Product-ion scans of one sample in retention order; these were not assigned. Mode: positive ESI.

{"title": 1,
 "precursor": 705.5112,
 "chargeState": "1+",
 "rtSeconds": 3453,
 "mass": [184.0479, 339.3183, 340.3336, 341.4146, 342.4008, 364.3044, 365.3204, 366.3358, 367.2777, 391.2863, 392.4128, 393.4261, 564.6649, 687.6533],
 "h": [29, 8, 21, 21, 10, 47, 83, 100, 44, 11, 11, 5, 9, 42]}

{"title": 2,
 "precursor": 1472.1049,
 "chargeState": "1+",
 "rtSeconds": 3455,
 "mass": [364.4261, 365.3981, 628.9594, 629.6712, 630.6583, 631.3004, 702.6713, 703.7552, 770.7415, 771.7198, 993.0220, 993.9767, 1020.0122, 1332.1635],
 "h": [11, 5, 6, 80, 96, 5, 26, 19, 100, 95, 10, 21, 3, 2]}

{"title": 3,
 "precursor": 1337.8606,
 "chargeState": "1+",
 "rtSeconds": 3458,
 "mass": [630.7280, 631.5261, 632.5648, 713.5009, 731.5768, 813.8632, 855.8988, 953.8165, 955.1365, 955.9419, 956.9781, 957.8923, 1005.9169, 1320.0505],
 "h": [43, 70, 58, 80, 52, 94, 45, 54, 43, 56, 100, 43, 44, 83]}

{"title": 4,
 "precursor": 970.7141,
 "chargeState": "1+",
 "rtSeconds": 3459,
 "mass": [610.7867, 628.7548, 646.6744, 790.9053, 808.8153, 839.8804, 952.2904, 952.9464, 953.7504],
 "h": [1, 36, 10, 3, 2, 3, 5, 100, 3]}

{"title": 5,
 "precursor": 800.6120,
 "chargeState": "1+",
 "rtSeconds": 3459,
 "mass": [184.1696, 186.1977, 412.3492, 491.4072, 509.3698, 659.7094, 676.7728, 677.7380, 741.7683, 756.6919, 757.6860, 758.6412, 782.7583, 783.7137],
 "h": [100, 1, 3, 1, 2, 14, 2, 8, 1, 2, 76, 2, 3, 2]}

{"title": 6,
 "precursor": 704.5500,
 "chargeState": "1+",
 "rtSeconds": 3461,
 "mass": [95.0856, 97.1012, 184.0729, 185.0767, 266.2834, 267.2867, 313.2732, 314.2759, 339.2888, 340.2921, 341.2954, 364.2602, 365.2640, 366.2664],
 "h": [5, 5, 91, 13, 7, 6, 6, 10, 56, 100, 66, 10, 14, 8]}

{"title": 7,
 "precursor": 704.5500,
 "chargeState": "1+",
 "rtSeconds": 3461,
 "mass": [184.0899, 339.3911, 340.3723, 341.3602, 364.3307, 365.3378, 366.3187, 390.3389, 391.3697, 392.3634, 393.4659, 563.6467, 685.7399, 686.6671],
 "h": [9, 13, 25, 16, 71, 100, 57, 7, 12, 8, 2, 40, 5, 36]}

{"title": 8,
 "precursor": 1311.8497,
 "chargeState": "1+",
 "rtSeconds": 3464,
 "mass": [566.7730, 744.9350, 745.5710, 746.7570, 915.7959, 971.8585, 1069.0072, 1179.5217, 1207.8342, 1249.1688, 1267.2034, 1268.3405, 1293.9996, 1294.9795],
 "h": [31, 20, 14, 100, 12, 33, 12, 27, 22, 11, 12, 12, 38, 20]}

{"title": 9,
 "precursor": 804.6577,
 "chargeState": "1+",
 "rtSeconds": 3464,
 "mass": [388.3370, 390.3806, 417.4411, 418.3832, 419.4227, 420.4262, 605.7196, 619.6713, 635.7411, 663.7440, 745.5980, 761.7115, 786.7131, 787.7457],
 "h": [100, 9, 37, 9, 12, 6, 8, 8, 6, 22, 15, 8, 22, 4]}

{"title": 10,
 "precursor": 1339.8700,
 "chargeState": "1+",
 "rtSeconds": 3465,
 "mass": [542.8409, 577.4296, 630.5195, 702.6272, 742.8912, 774.7463, 799.9705, 951.9298, 954.7048, 975.0439, 1001.8137, 1050.2083, 1186.3198, 1322.0132],
 "h": [80, 44, 47, 44, 59, 92, 68, 43, 51, 100, 50, 51, 42, 89]}

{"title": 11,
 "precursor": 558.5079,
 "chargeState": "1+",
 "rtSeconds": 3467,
 "mass": [285.3417, 313.3829, 336.2356, 427.7927, 440.7184, 441.7095, 500.4543, 502.7486, 522.7710, 523.6416, 540.0526, 540.8458, 541.5922, 542.4805],
 "h": [52, 65, 1, 2, 4, 15, 2, 1, 1, 100, 4, 21, 85, 2]}

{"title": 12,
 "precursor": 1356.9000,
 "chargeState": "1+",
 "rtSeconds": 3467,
 "mass": [607.6371, 711.0058, 728.5919, 769.1553, 786.7609, 787.8921, 789.0153, 877.7720, 970.7236, 992.1968, 1256.1095, 1298.2415, 1299.4938, 1339.2085],
 "h": [100, 30, 29, 30, 35, 97, 46, 35, 29, 63, 68, 28, 45, 86]}

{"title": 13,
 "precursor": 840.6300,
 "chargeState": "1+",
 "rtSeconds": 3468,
 "mass": [184.0932, 185.0504, 186.0954, 497.4039, 655.7218, 656.7665, 699.7567, 717.6588, 742.8165, 753.7375, 781.7091, 782.7305, 805.8611, 822.7373],
 "h": [81, 21, 7, 2, 100, 1, 1, 5, 1, 2, 6, 1, 2, 4]}

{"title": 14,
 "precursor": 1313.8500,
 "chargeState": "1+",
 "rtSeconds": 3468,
 "mass": [711.5836, 745.7906, 746.7969, 747.8195, 748.5956, 774.8075, 782.6367, 849.9197, 930.0023, 1007.7461, 1032.1204, 1152.1014, 1280.0438, 1296.1071],
 "h": [4, 7, 100, 19, 4, 7, 3, 4, 6, 5, 4, 3, 3, 16]}

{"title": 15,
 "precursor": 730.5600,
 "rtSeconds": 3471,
 "mass": [184.0727, 266.2565, 266.2832, 293.3016, 339.2885, 340.2918, 341.2952, 365.3078, 366.3096, 367.3077, 390.2737, 391.2793, 392.2823, 712.5567],
 "h": [95, 2, 7, 4, 65, 100, 60, 3, 7, 3, 11, 18, 10, 3]}

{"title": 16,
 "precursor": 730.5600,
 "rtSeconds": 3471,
 "mass": [184.1021, 339.3530, 340.3721, 341.3784, 364.3629, 365.3572, 366.3746, 390.3734, 391.3642, 392.3484, 561.6624, 589.7145, 711.7224, 712.7170],
 "h": [4, 13, 20, 11, 6, 7, 5, 64, 100, 54, 2, 3, 10, 35]}

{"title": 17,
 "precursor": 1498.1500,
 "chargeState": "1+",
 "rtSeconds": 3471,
 "mass": [98.9889, 184.0732, 185.0768, 186.0770, 928.0669, 947.9191, 1221.8872, 1234.8448, 1259.0486, 1285.3506, 1297.0381, 1337.6915, 1339.5709, 1474.2001],
 "h": [7, 100, 22, 7, 6, 7, 8, 7, 10, 12, 57, 8, 7, 7]}

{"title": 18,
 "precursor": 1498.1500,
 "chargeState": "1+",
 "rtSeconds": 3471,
 "mass": [604.7286, 629.7762, 653.8335, 655.7968, 728.8350, 735.8319, 745.8269, 746.8666, 763.8610, 769.8885, 770.7345, 794.9628, 795.8821, 796.8387],
 "h": [25, 100, 24, 38, 27, 20, 19, 31, 22, 27, 77, 21, 18, 30]}

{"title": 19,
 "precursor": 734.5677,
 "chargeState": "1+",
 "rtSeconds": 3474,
 "mass": [184.1190, 184.9497, 295.3517, 389.4049, 496.5493, 717.7114],
 "h": [100, 5, 2, 4, 2, 5]}

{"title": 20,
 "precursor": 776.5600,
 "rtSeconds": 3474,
 "mass": [184.1375, 385.3855, 390.3604, 392.3965, 635.6721, 732.7069, 733.7677, 758.6956],
 "h": [3, 30, 1, 100, 2, 3, 4, 16]}

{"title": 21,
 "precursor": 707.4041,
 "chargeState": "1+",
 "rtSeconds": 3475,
 "mass": [184.1176, 185.1553, 322.1193, 333.4015, 351.4143, 371.1810, 563.6962, 564.6743, 565.6930, 566.6564, 609.7385, 688.2753, 688.9352, 690.3727],
 "h": [52, 5, 28, 22, 100, 3, 3, 5, 21, 10, 3, 2, 6, 67]}

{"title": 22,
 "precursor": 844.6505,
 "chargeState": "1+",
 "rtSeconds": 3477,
 "mass": [97.1013, 109.1012, 111.1164, 124.9994, 146.9818, 184.0730, 185.0756, 308.0016, 490.3604, 536.6750, 639.5712, 659.5938, 661.5493, 785.5442],
 "h": [5, 2, 2, 3, 14, 100, 3, 3, 3, 2, 7, 19, 12, 11]}

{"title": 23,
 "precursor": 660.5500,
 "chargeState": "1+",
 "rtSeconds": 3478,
 "mass": [294.3578, 311.3378, 312.3261, 313.3418, 314.3379, 315.3429, 337.3588, 363.3600, 386.3622, 387.3695, 625.6404, 642.7317, 643.6639],
 "h": [1, 2, 3, 12, 17, 10, 6, 5, 2, 1, 14, 4, 100]}

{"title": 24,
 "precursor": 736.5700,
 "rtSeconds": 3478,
 "mass": [124.9997, 184.0730, 185.0766, 186.0772, 294.3151, 295.3185, 296.3219],
 "h": [3, 100, 25, 11, 16, 21, 9]}

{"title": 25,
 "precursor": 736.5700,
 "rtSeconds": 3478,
 "mass": [184.0834, 185.0683, 186.0829, 295.3571, 296.3654, 449.4745, 693.3624, 718.8335],
 "h": [100, 28, 11, 15, 6, 1, 1, 1]}

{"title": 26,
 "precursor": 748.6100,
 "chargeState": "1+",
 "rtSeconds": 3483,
 "mass": [184.0453, 185.0298, 186.0262, 364.2678, 385.3759, 607.6315, 624.7275, 730.7894],
 "h": [100, 27, 11, 5, 2, 3, 3, 2]}

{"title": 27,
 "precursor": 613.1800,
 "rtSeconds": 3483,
 "mass": [149.0446, 221.0837, 222.0842, 223.0803, 239.0940, 287.0064, 300.0614, 301.0579, 355.0690, 356.0701, 357.0673, 358.0676, 403.9826, 418.0327],
 "h": [16, 25, 19, 16, 12, 12, 15, 12, 37, 82, 83, 100, 12, 14]}

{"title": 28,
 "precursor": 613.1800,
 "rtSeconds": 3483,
 "mass": [221.1383, 222.1719, 281.0839, 282.2028, 283.0506, 355.1471, 356.1439, 357.1358, 358.1551, 372.1773, 373.1703, 374.1324, 580.2263, 596.1727],
 "h": [7, 4, 5, 5, 4, 29, 78, 91, 100, 5, 5, 7, 12, 13]}

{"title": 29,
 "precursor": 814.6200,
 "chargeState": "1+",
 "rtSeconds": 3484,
 "mass": [184.0511, 185.0569, 186.0797, 367.2320, 472.2442, 525.5417, 526.5304, 528.3585, 611.6361, 629.6505, 673.6646, 691.6022, 771.6311, 796.8986],
 "h": [100, 25, 9, 6, 1, 2, 1, 2, 1, 14, 3, 17, 2, 4]}

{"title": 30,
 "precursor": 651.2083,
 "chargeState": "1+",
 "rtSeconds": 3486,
 "mass": [184.1356, 338.2915, 341.4032, 342.3983, 367.3465, 369.4000, 591.5677, 592.6698, 593.6100, 595.4587, 622.7580, 632.9086, 633.7054, 634.5547],
 "h": [19, 15, 74, 18, 25, 20, 18, 16, 16, 19, 16, 100, 43, 23]}

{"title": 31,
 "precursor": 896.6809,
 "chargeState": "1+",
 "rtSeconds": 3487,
 "mass": [319.3375, 490.5912, 628.1249, 710.8862, 711.7941, 764.8265, 765.7897, 811.6409, 836.7455, 837.7218, 838.8424, 861.9535, 878.8145, 879.9094],
 "h": [8, 8, 6, 8, 49, 9, 25, 9, 18, 11, 100, 10, 30, 12]}

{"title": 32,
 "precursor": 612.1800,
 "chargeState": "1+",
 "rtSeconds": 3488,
 "mass": [149.0446, 221.0838, 223.0801, 239.0944, 281.0506, 285.0095, 287.0061, 299.0609, 301.0590, 355.0694, 356.0700, 357.0674, 402.9815, 417.0345],
 "h": [24, 29, 11, 14, 14, 22, 16, 14, 11, 62, 36, 100, 17, 11]}

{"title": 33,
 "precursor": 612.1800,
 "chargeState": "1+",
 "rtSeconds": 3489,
 "mass": [221.2340, 222.1494, 223.1649, 267.1116, 281.1915, 282.1915, 283.1215, 355.1833, 356.1696, 357.1771, 371.1830, 373.2697, 579.2137, 595.3264],
 "h": [4, 2, 3, 2, 4, 2, 4, 60, 39, 100, 3, 6, 9, 8]}

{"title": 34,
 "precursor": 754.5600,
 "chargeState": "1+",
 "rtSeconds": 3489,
 "mass": [361.3884, 362.3911, 363.3987, 364.3819, 390.3969, 391.4415, 392.4132, 393.4062, 394.4045, 613.7128, 735.8922, 736.7323],
 "h": [13, 22, 15, 2, 6, 1, 65, 100, 58, 13, 1, 38]}

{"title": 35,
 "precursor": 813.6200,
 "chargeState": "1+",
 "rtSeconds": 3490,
 "mass": [184.0675, 185.0400, 186.0662, 628.6841, 795.8016],
 "h": [100, 23, 6, 1, 20]}

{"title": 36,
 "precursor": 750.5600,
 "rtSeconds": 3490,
 "mass": [164.0081, 184.0729, 185.0765, 186.0769, 187.0811, 361.2732, 364.2621, 387.2878, 390.2762, 551.3281, 607.3900, 609.5148, 663.4492, 707.4970],
 "h": [16, 100, 34, 32, 6, 13, 6, 22, 5, 7, 8, 6, 4, 21]}

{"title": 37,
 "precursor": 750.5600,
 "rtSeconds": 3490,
 "mass": [184.1116, 185.1715, 186.1165, 361.3958, 364.3497, 365.3789, 386.3672, 387.4144, 390.3620, 607.6641, 609.7046, 663.6439, 707.6206, 732.6312],
 "h": [76, 28, 21, 20, 83, 10, 8, 27, 89, 8, 36, 96, 100, 40]}

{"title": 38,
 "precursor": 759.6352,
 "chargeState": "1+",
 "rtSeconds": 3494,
 "mass": [184.0853, 185.0622, 742.7880],
 "h": [100, 11, 12]}

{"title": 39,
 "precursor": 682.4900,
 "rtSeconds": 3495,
 "mass": [343.4220, 383.0700, 398.3465, 426.4431, 502.8535, 535.7947, 549.6008, 563.7151, 636.6290, 650.7840, 653.6658, 663.9393, 665.6340, 673.8818],
 "h": [4, 11, 4, 4, 5, 6, 5, 3, 4, 9, 4, 8, 100, 9]}

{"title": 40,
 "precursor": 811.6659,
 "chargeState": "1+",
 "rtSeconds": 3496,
 "mass": [184.0272, 185.0222, 794.8175],
 "h": [100, 14, 26]}

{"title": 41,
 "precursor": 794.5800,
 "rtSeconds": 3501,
 "mass": [184.0667, 185.0980, 262.2233, 526.4737, 603.5363, 611.0469, 611.7590, 625.7644, 651.9792, 653.6328, 654.4437, 663.6975, 734.7106, 735.7185],
 "h": [43, 2, 2, 7, 2, 3, 6, 2, 2, 100, 1, 2, 3, 27]}

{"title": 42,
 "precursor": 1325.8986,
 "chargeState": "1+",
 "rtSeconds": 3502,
 "mass": [439.3309, 495.3702, 551.4581, 606.6310, 607.5314, 608.1348, 663.5947, 664.5323],
 "h": [4, 22, 22, 1, 34, 1, 100, 1]}

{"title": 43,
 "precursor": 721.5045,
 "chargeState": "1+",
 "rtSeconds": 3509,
 "mass": [184.0893, 185.0568, 186.0815, 422.2563, 451.4857, 465.3993, 581.6772, 595.0223, 598.7378, 603.7746, 663.6069, 664.6383, 703.6021, 705.6299],
 "h": [100, 16, 3, 2, 5, 3, 7, 3, 7, 2, 34, 6, 2, 6]}

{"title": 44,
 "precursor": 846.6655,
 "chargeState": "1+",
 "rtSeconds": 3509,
 "mass": [184.1242, 547.5702, 603.7363, 659.8683, 660.7653, 661.7689, 662.3949, 705.7256, 786.5471, 787.7218, 788.7852, 828.7379, 829.8339, 837.3566],
 "h": [7, 1, 1, 2, 5, 19, 1, 100, 2, 4, 13, 2, 1, 1]}

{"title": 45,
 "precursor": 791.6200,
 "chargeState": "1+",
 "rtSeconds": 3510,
 "mass": [98.9841, 104.1072, 124.9998, 127.0041, 184.0731, 185.0766, 186.0773, 187.0809],
 "h": [1, 1, 6, 1, 100, 31, 21, 2]}

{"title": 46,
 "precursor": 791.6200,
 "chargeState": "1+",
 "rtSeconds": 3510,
 "mass": [184.1262, 185.1464, 186.1120, 187.0873, 406.4720, 527.6399, 606.7953, 650.2353, 650.8707, 732.7787, 748.7019, 770.1068, 773.8755],
 "h": [100, 38, 28, 6, 2, 1, 2, 1, 4, 1, 4, 1, 2]}

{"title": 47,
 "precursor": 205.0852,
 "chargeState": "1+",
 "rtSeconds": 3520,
 "mass": [127.8423, 132.0022, 160.8778, 163.0449, 163.9677, 205.0865],
 "h": [74, 62, 52, 64, 100, 56]}

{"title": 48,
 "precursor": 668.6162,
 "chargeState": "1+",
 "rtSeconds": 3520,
 "mass": [283.2628, 311.2940, 668.6175],
 "h": [100, 100, 26]}

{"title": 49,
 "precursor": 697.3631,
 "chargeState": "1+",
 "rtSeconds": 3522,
 "mass": [305.3651, 323.4024, 340.0981, 678.2477, 679.2715, 680.4186],
 "h": [18, 100, 26, 3, 8, 88]}

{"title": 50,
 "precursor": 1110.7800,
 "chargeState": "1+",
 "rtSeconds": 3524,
 "mass": [470.5710, 498.5665, 504.5348, 525.4035, 527.4702, 605.6461, 706.4495, 750.8333, 937.9020, 1052.0502, 1062.8809, 1071.3123, 1090.7994, 1093.0493],
 "h": [12, 22, 21, 30, 13, 42, 14, 18, 13, 30, 17, 25, 71, 100]}

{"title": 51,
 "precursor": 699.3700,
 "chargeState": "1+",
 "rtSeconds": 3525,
 "mass": [184.0292, 307.3671, 323.3512, 340.1793, 341.2385, 342.1291, 499.7197, 509.5668, 568.8336, 576.6754, 578.5542, 579.6987, 681.4165, 682.4371],
 "h": [2, 5, 66, 13, 3, 14, 2, 1, 5, 2, 1, 2, 22, 100]}

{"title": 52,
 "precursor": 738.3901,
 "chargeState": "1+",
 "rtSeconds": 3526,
 "mass": [164.0099, 184.0731, 185.0764, 186.0772, 187.0803, 252.2688, 264.2684, 282.2773, 311.2944, 495.2610, 551.3251, 606.5523, 607.3856, 695.4920],
 "h": [6, 84, 37, 39, 7, 14, 100, 6, 54, 9, 14, 5, 8, 7]}

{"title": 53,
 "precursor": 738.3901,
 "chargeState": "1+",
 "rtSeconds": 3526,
 "mass": [184.1529, 185.2046, 186.0497, 378.4179, 465.4876, 558.7140, 560.7607, 576.7580, 577.7699, 663.5770, 695.6759, 703.6451, 720.6636, 721.7172],
 "h": [25, 18, 10, 54, 16, 76, 22, 39, 22, 100, 35, 12, 40, 32]}

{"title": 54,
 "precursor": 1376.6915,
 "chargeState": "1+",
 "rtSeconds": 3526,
 "mass": [390.2667, 694.7140, 710.4595, 725.6390, 810.7758, 850.7531, 958.9028, 1008.0603, 1023.0842, 1094.9907, 1120.0284, 1318.1797, 1341.4553, 1359.1526],
 "h": [18, 23, 18, 27, 48, 17, 23, 16, 17, 14, 14, 29, 18, 100]}

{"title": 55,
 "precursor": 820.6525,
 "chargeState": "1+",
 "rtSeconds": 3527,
 "mass": [184.0978, 504.5509, 634.8317, 635.7729, 678.6176, 679.6960, 680.5424, 760.9851, 761.7986, 762.8854, 777.7629, 785.8690, 802.8287, 811.5146],
 "h": [28, 2, 1, 9, 5, 100, 2, 1, 10, 4, 6, 1, 4, 3]}

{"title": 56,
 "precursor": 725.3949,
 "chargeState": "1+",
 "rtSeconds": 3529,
 "mass": [311.3273, 361.3020, 362.3230, 364.3038, 365.3711, 583.6584, 584.6189, 600.7103, 601.6437, 627.6279, 666.7115, 681.6993, 706.6615, 707.6226],
 "h": [17, 26, 13, 100, 43, 26, 36, 9, 23, 29, 6, 6, 14, 24]}

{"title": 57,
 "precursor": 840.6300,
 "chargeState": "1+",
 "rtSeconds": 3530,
 "mass": [184.0082, 185.0080, 186.0580, 339.3686, 526.5012, 555.5421, 556.5421, 577.6541, 655.6686, 699.8169, 742.7072, 753.5166, 781.5945, 822.7943],
 "h": [100, 25, 10, 1, 1, 1, 2, 2, 74, 1, 1, 3, 1, 2]}

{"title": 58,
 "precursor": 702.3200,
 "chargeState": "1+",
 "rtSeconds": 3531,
 "mass": [95.0857, 97.1012, 109.1010, 121.1010, 135.1163, 163.1474, 184.0726, 265.2542, 266.2835, 311.2581, 313.2733, 339.2888, 364.2604, 702.3203],
 "h": [2, 3, 3, 3, 2, 2, 12, 3, 8, 2, 13, 100, 14, 9]}

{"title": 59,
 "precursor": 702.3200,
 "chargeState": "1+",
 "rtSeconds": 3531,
 "mass": [184.1560, 313.3748, 324.2599, 364.4208, 390.4065, 392.4240, 645.7974, 684.0050, 684.7541, 685.6347],
 "h": [2, 2, 1, 100, 13, 2, 1, 4, 20, 2]}

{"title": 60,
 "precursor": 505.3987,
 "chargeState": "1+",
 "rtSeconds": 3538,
 "mass": [137.1554, 184.1407, 281.1701, 351.3624, 365.2995, 393.4713, 407.4329, 445.5397, 447.4025, 459.6895, 463.6604, 469.5231, 487.5203, 488.4771],
 "h": [5, 5, 5, 4, 4, 5, 5, 7, 28, 6, 7, 7, 100, 10]}

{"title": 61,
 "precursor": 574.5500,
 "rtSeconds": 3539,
 "mass": [133.0539, 137.1177, 149.1491, 239.2305, 245.2649, 262.3029, 263.3025, 301.3197, 313.3470, 319.3672, 501.5534, 544.6584, 556.6626, 557.6677],
 "h": [3, 3, 4, 13, 10, 92, 29, 4, 21, 43, 7, 17, 100, 12]}

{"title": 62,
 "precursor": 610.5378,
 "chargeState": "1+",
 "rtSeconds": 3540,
 "mass": [149.0446, 221.0832, 239.0942, 281.0507, 283.2607, 285.0092, 299.0604, 313.2724, 337.2720, 355.0689, 356.0700, 400.9823, 415.0360, 575.4988],
 "h": [18, 27, 11, 12, 8, 24, 17, 16, 14, 100, 17, 10, 6, 7]}

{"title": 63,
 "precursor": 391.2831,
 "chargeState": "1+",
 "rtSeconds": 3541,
 "mass": [113.1171, 149.0338, 167.0545, 261.1434, 279.2156],
 "h": [44, 82, 18, 25, 100]}

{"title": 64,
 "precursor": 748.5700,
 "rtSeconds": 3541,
 "mass": [184.1180, 185.0955, 186.1152, 364.4069, 385.4647, 605.7330, 606.7458, 607.7219, 624.7601, 650.7279, 730.6818, 731.7850],
 "h": [19, 5, 2, 14, 5, 8, 12, 100, 4, 1, 3, 1]}

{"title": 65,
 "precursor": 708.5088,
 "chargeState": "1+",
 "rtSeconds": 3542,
 "mass": [184.0729, 185.0764, 439.2011, 495.2650, 551.3268, 607.3892, 663.4516],
 "h": [14, 3, 3, 51, 100, 75, 21]}

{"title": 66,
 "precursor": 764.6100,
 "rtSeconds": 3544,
 "mass": [124.9996, 184.0731, 185.0766, 186.0772, 262.2524, 764.6036],
 "h": [1, 100, 25, 11, 4, 4]}

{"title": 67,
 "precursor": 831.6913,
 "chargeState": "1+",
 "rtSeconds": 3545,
 "mass": [184.0405, 184.8268, 504.5180, 689.4797, 690.7567, 772.0199, 772.7280, 773.6840, 801.6472, 813.8276, 822.3969],
 "h": [100, 2, 2, 2, 1, 1, 4, 1, 1, 10, 3]}

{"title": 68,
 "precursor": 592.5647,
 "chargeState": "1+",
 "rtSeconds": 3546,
 "mass": [532.6213, 546.7780, 547.7145, 556.7676, 564.6201, 574.6666, 575.6487],
 "h": [3, 4, 2, 3, 2, 100, 16]}

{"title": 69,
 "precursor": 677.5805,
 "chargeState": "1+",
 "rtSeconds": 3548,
 "mass": [364.3239, 365.3627, 379.4094, 380.3827, 383.4396, 565.1589, 579.7358, 600.6915, 618.7074, 619.6960, 621.6095, 645.6633, 659.7338, 660.6809],
 "h": [20, 23, 14, 19, 100, 7, 7, 22, 10, 15, 68, 10, 64, 63]}

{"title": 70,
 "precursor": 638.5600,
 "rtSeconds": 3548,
 "mass": [337.3471, 338.3648, 339.3715, 340.3839, 341.3648, 601.7079, 602.8303, 603.6633, 604.2941, 620.6710, 621.6937],
 "h": [7, 15, 21, 17, 11, 1, 4, 96, 3, 7, 100]}

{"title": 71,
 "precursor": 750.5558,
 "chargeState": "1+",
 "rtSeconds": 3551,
 "mass": [361.3869, 364.3475, 365.3560, 366.3658, 387.4335, 390.3736, 453.4534, 477.5102, 575.6862, 609.7438, 626.7326, 663.6119, 707.7458, 732.8286],
 "h": [22, 87, 17, 11, 32, 100, 14, 17, 23, 30, 21, 25, 14, 41]}

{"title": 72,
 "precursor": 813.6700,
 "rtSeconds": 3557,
 "mass": [184.0675, 185.0781, 186.0548, 627.5686, 628.6644, 754.6287, 755.7070, 795.7804],
 "h": [100, 20, 8, 1, 8, 7, 2, 23]}

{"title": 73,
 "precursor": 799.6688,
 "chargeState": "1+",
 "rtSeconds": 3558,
 "mass": [184.0468, 184.8824, 656.6829, 657.6842, 658.7130, 659.5938, 739.7041, 740.7091, 756.6967, 781.7728, 782.6608],
 "h": [100, 6, 4, 10, 94, 1, 2, 6, 3, 23, 1]}

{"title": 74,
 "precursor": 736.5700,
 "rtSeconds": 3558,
 "mass": [124.9997, 184.0729, 185.0765, 186.0771, 266.2835, 294.3149, 612.5624, 736.5641],
 "h": [1, 100, 25, 11, 7, 11, 1, 14]}

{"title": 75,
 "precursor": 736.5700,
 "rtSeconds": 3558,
 "mass": [184.1323, 185.1071, 186.1122, 266.3177, 437.4392, 439.4302, 463.4796, 465.5616, 575.6907, 612.7274, 663.7572, 701.6932, 718.8721, 719.7703],
 "h": [100, 28, 11, 2, 3, 3, 3, 4, 5, 6, 2, 1, 2, 3]}

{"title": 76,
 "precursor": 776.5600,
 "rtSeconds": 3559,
 "mass": [184.1093, 385.3836, 390.3977, 392.4013, 477.4657, 591.7167, 601.6495, 635.7015, 651.7753, 652.7562, 732.8124, 733.6873, 758.7554, 759.7991],
 "h": [17, 31, 7, 100, 4, 6, 5, 9, 5, 5, 3, 24, 19, 3]}

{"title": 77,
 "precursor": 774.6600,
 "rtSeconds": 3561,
 "mass": [184.1202, 185.1137, 186.1074, 385.3599, 390.3731, 605.7411, 631.7660, 632.7407, 633.7532, 650.7582, 651.7136, 731.6624, 756.7262, 757.7638],
 "h": [100, 15, 2, 8, 28, 7, 4, 6, 55, 22, 3, 16, 20, 2]}

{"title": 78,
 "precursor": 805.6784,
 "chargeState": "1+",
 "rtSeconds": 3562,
 "mass": [184.1196, 392.4258, 393.4194, 413.4081, 414.4845, 418.4454, 606.8377, 620.7458, 664.7401, 745.7660, 746.7596, 762.7887, 787.8135, 788.8688],
 "h": [100, 18, 17, 8, 10, 7, 5, 4, 6, 3, 12, 4, 23, 3]}

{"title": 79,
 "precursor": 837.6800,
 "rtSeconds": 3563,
 "mass": [184.0921, 185.1015, 604.7886, 651.7053, 652.6884, 654.7581, 695.9723, 696.8979, 750.5818, 777.8058, 778.7345, 779.5332, 819.8229, 820.9186],
 "h": [82, 7, 2, 2, 42, 14, 2, 2, 2, 11, 100, 5, 16, 2]}

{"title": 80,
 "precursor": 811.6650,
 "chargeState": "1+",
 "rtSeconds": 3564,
 "mass": [184.0569, 185.0895, 628.6575, 670.5771, 751.6561, 752.6431, 793.7540],
 "h": [100, 2, 2, 2, 2, 19, 19]}

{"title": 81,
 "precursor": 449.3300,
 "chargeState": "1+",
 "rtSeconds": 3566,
 "mass": [141.1852, 142.1148, 143.0693, 289.3346, 290.2060, 291.2463, 307.2565, 308.2875, 309.3768, 313.2207, 413.4436, 419.2698, 431.4845, 432.4423],
 "h": [37, 64, 10, 49, 70, 76, 15, 24, 27, 15, 26, 14, 100, 36]}

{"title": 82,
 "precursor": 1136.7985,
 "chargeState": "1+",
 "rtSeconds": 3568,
 "mass": [492.5140, 530.4924, 554.4478, 650.8032, 721.6451, 812.7820, 872.9436, 974.9767, 1077.7042, 1082.6388, 1105.1759, 1118.9149, 1119.8499, 1127.8926],
 "h": [9, 10, 10, 10, 13, 10, 10, 12, 15, 9, 31, 100, 12, 13]}

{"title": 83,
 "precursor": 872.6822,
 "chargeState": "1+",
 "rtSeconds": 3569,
 "mass": [184.0290, 246.1034, 588.3589, 685.7764, 686.7697, 687.7594, 731.7152, 758.6906, 812.7437, 813.6588, 814.8566, 837.8876, 854.7738, 855.6901],
 "h": [18, 5, 4, 4, 10, 94, 100, 4, 11, 19, 10, 4, 24, 13]}

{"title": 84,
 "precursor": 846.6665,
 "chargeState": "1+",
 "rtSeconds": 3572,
 "mass": [184.0759, 659.7053, 660.8618, 661.7194, 704.5389, 705.7041, 723.6003, 786.6936, 787.6814, 788.8264, 803.7375, 828.8431, 829.7810, 837.6254],
 "h": [18, 12, 14, 100, 7, 27, 8, 4, 20, 21, 6, 19, 5, 5]}

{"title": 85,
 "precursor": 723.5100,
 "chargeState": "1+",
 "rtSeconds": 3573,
 "mass": [129.1649, 173.8430, 184.0727, 185.0773, 186.0766, 214.8119, 239.9060, 306.8747, 340.0035, 506.7623, 527.6444, 615.7642, 625.5023, 658.2689],
 "h": [6, 6, 100, 29, 26, 6, 6, 6, 28, 6, 7, 6, 11, 7]}

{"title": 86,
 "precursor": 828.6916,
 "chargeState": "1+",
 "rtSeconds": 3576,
 "mass": [120.9659, 124.9995, 146.9821, 184.0729, 185.0763, 186.0775, 198.0877, 246.0861, 282.2795, 306.0406, 309.2780, 607.0386, 645.5959, 692.6520],
 "h": [5, 5, 8, 100, 11, 5, 3, 5, 4, 3, 12, 3, 6, 2]}

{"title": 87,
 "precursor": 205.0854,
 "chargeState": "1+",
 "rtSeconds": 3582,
 "mass": [92.0878, 104.1273, 106.9452, 109.1376, 128.1480, 131.9655, 153.1678, 154.0764, 155.0904, 163.9685, 166.0936, 178.0689, 205.0865],
 "h": [44, 50, 55, 52, 49, 47, 54, 45, 49, 100, 57, 46, 75]}

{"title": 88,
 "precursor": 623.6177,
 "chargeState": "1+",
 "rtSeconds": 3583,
 "mass": [283.3299, 341.3761, 565.7197, 566.9570, 567.6442, 604.7917, 605.7178, 606.6225, 614.8387],
 "h": [2, 1, 100, 4, 4, 5, 10, 3, 1]}

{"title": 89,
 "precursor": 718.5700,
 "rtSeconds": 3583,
 "mass": [184.1317, 378.4103, 379.4112, 478.4492, 480.5473, 577.6586, 603.6917, 620.7545, 699.8445, 700.7294, 701.6823],
 "h": [100, 1, 2, 8, 3, 77, 6, 1, 4, 6, 5]}

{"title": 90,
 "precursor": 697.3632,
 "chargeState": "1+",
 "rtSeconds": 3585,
 "mass": [305.3775, 323.3609, 340.0888, 397.3613, 398.4779, 424.4763, 566.7681, 573.6255, 577.6711, 578.6472, 580.7513, 599.6158, 678.7794, 680.2825],
 "h": [15, 100, 25, 10, 5, 5, 16, 9, 17, 16, 4, 31, 11, 99]}

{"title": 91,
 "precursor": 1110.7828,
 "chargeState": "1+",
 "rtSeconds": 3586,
 "mass": [465.4487, 512.4723, 528.5566, 575.9479, 624.6689, 659.7737, 696.0657, 726.7240, 773.5239, 827.5558, 1065.3140, 1078.9680, 1093.0854, 1093.8778],
 "h": [37, 23, 53, 25, 82, 24, 23, 25, 21, 51, 20, 55, 100, 59]}

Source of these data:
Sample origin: Mus musculus; MERS coronavirus
Instrument: LTQ Orbitrap Velos
Study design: Lipidomics of lungs from hDPP4 transgenic mice infected with mouse-adapted icMERS-CoV at two doses, compared with mock-infected controls, sampled on days 2, 4 and 7. The study is part of a multi-omics compendium of host responses to viral infection.
Treatment: icMERS-CoV MA1 infection, 5x10^6 pfu
Material: lung
Strain: C57BL/6J-hDPP4
Time: day 4
Method: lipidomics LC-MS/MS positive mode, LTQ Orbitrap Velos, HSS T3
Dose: 5x10^6 pfu
Project: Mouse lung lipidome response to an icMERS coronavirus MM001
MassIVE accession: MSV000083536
